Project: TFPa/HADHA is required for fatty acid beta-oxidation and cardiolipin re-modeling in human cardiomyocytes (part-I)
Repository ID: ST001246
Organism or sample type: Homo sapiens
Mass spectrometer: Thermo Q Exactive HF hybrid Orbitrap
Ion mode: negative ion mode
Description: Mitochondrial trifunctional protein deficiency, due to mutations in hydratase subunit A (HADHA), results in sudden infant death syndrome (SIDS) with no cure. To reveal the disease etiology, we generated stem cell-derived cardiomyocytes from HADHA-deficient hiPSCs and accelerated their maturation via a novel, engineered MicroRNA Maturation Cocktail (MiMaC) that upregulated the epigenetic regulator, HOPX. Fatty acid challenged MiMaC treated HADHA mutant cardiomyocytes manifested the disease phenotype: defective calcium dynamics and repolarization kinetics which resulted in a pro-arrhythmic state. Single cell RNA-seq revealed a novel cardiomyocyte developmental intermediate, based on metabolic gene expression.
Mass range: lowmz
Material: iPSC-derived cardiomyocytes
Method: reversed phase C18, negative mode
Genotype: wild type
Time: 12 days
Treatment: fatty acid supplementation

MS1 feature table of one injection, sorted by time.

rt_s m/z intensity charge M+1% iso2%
322 728.5248 2.1e5 - - -
322 714.5084 1.9e5 - - -
322 816.5586 1.8e5 - - -
322 795.5513 1.6e5 - - -
322 174.6284 1.3e5 - - -
323 204.6480 6.9e5 - - -
323 204.6543 3.7e5 - - -
323 204.8989 3.1e5 - - -
323 819.5057 1.8e5 - - -
323 819.6870 2.0e5 - - -
323 204.9050 1.9e5 - - -
324 744.5544 5.3e5 1 47 -
324 230.0487 2.2e5 - - -
324 818.1692 1.9e5 - - -
324 304.2486 1.9e5 - - -
325 191.6349 1.7e5 - - -
325 146.0236 1.4e5 - - -
325 181.1326 1.3e5 - - -
325 800.5610 1.2e5 - - -
326 212.0651 9.2e5 - - -
326 212.9264 1.9e5 - - -
326 211.2277 1.8e5 - - -
327 212.0558 2.6e5 - - -
327 691.5121 5.6e5 1 25 -
328 596.2616 1.4e5 - - -
328 610.5057 1.4e5 - - -
328 621.5211 6.8e5 1 50 -
328 894.6241 4.3e5 1 61 -
328 149.1314 4.1e5 - - -
328 149.1353 2.2e5 - - -
328 156.0557 1.4e5 - - -
329 696.4881 5.2e5 1 54 -
329 791.6297 5.2e5 1 33 -
329 145.6276 2.4e5 - - -
329 628.5159 2.2e5 1 29 -
329 149.3823 1.6e5 - - -
329 145.6311 1.4e5 - - -
329 146.0348 1.3e5 - - -
329 202.9866 1.5e5 - - -
329 880.6081 1.3e5 1 46 -
330 304.2428 1.6e5 - - -
330 208.3536 1.4e5 - - -
331 212.1339 5.7e5 - - -
331 838.5993 2.1e5 1 44 -
331 566.5156 1.9e5 - - -
331 912.5963 1.6e5 - - -
331 852.6135 7.8e5 1 46 21
331 212.0200 7.4e5 - - -
331 580.5317 3.8e5 1 37 -
331 786.6111 1.6e5 1 30 -
331 798.5281 1.4e5 - - -
332 826.5976 1.9e5 1 73 -
332 434.3384 1.9e5 - - -
332 926.6113 1.5e5 - - -
332 179.1311 1.4e5 - - -
332 239.0953 1.4e5 - - -
332 211.1522 1.3e5 - - -
332 313.0785 9.1e5 1 20 11
332 420.3227 1.4e5 - - -
332 240.0588 1.3e5 - - -
332 816.4506 1.2e5 - - -
333 212.0863 9.1e5 - - -
333 223.0278 3.2e5 - - -
334 166.0396 1.3e5 - - -
334 212.1308 8.6e5 - - -
334 133.0131 1.2e5 - - -
335 577.4150 2.2e5 - - -
335 383.1746 2.1e5 - - -
335 114.9350 2.0e5 - - -
335 191.6349 7.0e5 - - -
335 625.5170 6.5e5 1 38 -
335 866.4659 5.7e5 1 69 -
335 191.6405 3.7e5 - - -
335 191.8857 3.2e5 - - -
335 298.1299 2.9e5 - - -
335 599.5006 2.7e5 1 52 -
335 766.9251 2.2e5 1 55 -
335 393.2838 2.1e5 - - -
335 311.1687 2.0e5 - - -
335 191.8912 1.9e5 - - -
335 766.1349 1.5e5 1 38 -
335 598.4971 3.6e5 - - -
335 286.1116 1.9e5 - - -
335 304.2470 1.7e5 - - -
335 829.5367 1.3e5 - - -
336 394.2628 2.5e5 - - -
336 562.5211 1.9e5 - - -
336 122.0348 1.8e5 - - -
336 722.5069 1.6e5 - - -
336 533.4064 1.2e5 - - -
336 134.8935 7.9e5 - - -
336 842.5921 5.9e5 1 56 -
336 848.5431 4.4e5 1 54 -
336 507.3746 3.9e5 1 32 -
336 136.8905 2.9e5 - - -
336 325.1841 2.9e5 - - -
336 139.0059 2.6e5 - - -
336 359.1537 2.6e5 - - -
336 834.5280 2.1e5 1 29 -
336 842.4654 1.9e5 - - -
336 417.3223 1.8e5 - - -
336 878.6285 1.7e5 - - -
336 619.4620 1.6e5 - - -
336 420.3228 1.5e5 - - -
336 339.2000 1.3e5 - - -
336 868.4720 1.3e5 - - -
336 578.4171 1.3e5 - - -
336 185.6351 1.2e5 - - -
336 369.2409 1.2e5 - - -
336 812.5453 1.2e5 - - -
337 762.5690 7.1e5 1 44 -
337 450.3151 3.1e5 - - -
337 493.3588 2.1e5 - - -
337 393.2951 1.8e5 - - -
337 178.0613 1.4e5 - - -
337 135.8937 1.2e5 - - -
337 297.2434 1.2e5 - - -
337 854.6294 5.3e5 1 56 -
337 699.5213 2.2e5 1 24 -
337 303.2329 1.8e5 - - -
337 840.6147 1.8e5 1 27 -
337 824.5440 1.7e5 - - -
337 121.0395 1.7e5 - - -
337 256.0829 1.5e5 - - -
337 685.5058 1.3e5 1 37 -
337 144.0192 1.1e5 - - -
338 212.1278 5.1e5 - - -
338 810.5281 1.3e5 - - -
339 142.0399 1.6e5 - - -
339 212.0974 1.4e5 - - -
339 215.8984 1.6e5 - - -
340 211.2298 1.9e5 - - -
340 114.9350 1.8e5 - - -
340 208.3510 1.7e5 - - -
340 788.5829 6.6e5 1 47 -
340 818.5327 1.8e5 - - -
340 774.5455 7.2e5 1 54 -
340 832.5484 4.3e5 1 37 -
340 745.5504 2.6e5 - - -
340 187.8922 1.4e5 - - -
341 850.4710 4.4e5 1 65 -
341 187.6416 2.9e5 - - -
341 187.8871 2.5e5 - - -
341 595.8073 1.4e5 - - -
341 750.9148 1.3e5 - - -
341 574.4982 6.2e5 1 28 -
341 187.6362 5.4e5 - - -
341 765.5852 3.7e5 - - -
341 601.5174 2.8e5 - - -
341 750.1619 1.5e5 - - -
341 813.5438 1.5e5 - - -
342 770.5626 1.5e5 - - -
342 819.5376 1.4e5 - - -
343 148.8854 6.4e5 - - -
343 141.0001 5.5e5 - - -
343 145.3815 4.2e5 - - -
343 148.8892 3.3e5 - - -
343 149.1364 2.6e5 - - -
343 145.3852 2.2e5 - - -
343 441.3948 2.2e5 - - -
343 636.5327 1.8e5 - - -
343 145.6326 1.8e5 - - -
343 595.2709 1.7e5 - - -
343 766.5839 1.6e5 - - -
343 352.2128 1.4e5 - - -
343 581.7774 1.3e5 - - -
343 258.2518 1.3e5 - - -
343 149.1399 1.2e5 - - -
343 578.4166 1.2e5 - - -
343 764.5826 9.1e5 - - -
343 856.6084 7.8e5 1 56 17
343 828.6139 6.9e5 - - -
343 838.5984 4.7e5 1 65 -
343 316.1040 3.7e5 - - -
343 620.5375 3.6e5 1 49 -
343 832.6086 2.0e5 1 37 -
344 121.0395 1.7e5 - - -
344 272.0962 1.5e5 - - -
344 329.1912 1.5e5 - - -
345 212.0196 7.9e5 - - -
345 212.9270 1.6e5 - - -
345 171.1018 1.4e5 - - -
345 465.3264 1.3e5 - - -
345 829.6166 3.9e5 - - -
345 814.5988 2.3e5 1 58 -
345 202.9868 1.4e5 - - -
345 211.2301 1.3e5 - - -
346 676.5210 4.7e5 1 19 -
346 144.0556 2.9e5 - - -
346 780.5685 1.9e5 1 44 25
346 331.2674 1.5e5 - - -
346 121.0283 1.5e5 - - -
346 112.9844 1.4e5 - - -
346 171.0665 1.2e5 - - -
347 345.1376 1.7e5 - - -
347 661.5062 1.6e5 - - -
347 886.6176 1.2e5 - - -
347 807.6243 1.2e5 - - -
347 157.0509 1.8e5 - - -
347 208.3510 1.6e5 - - -
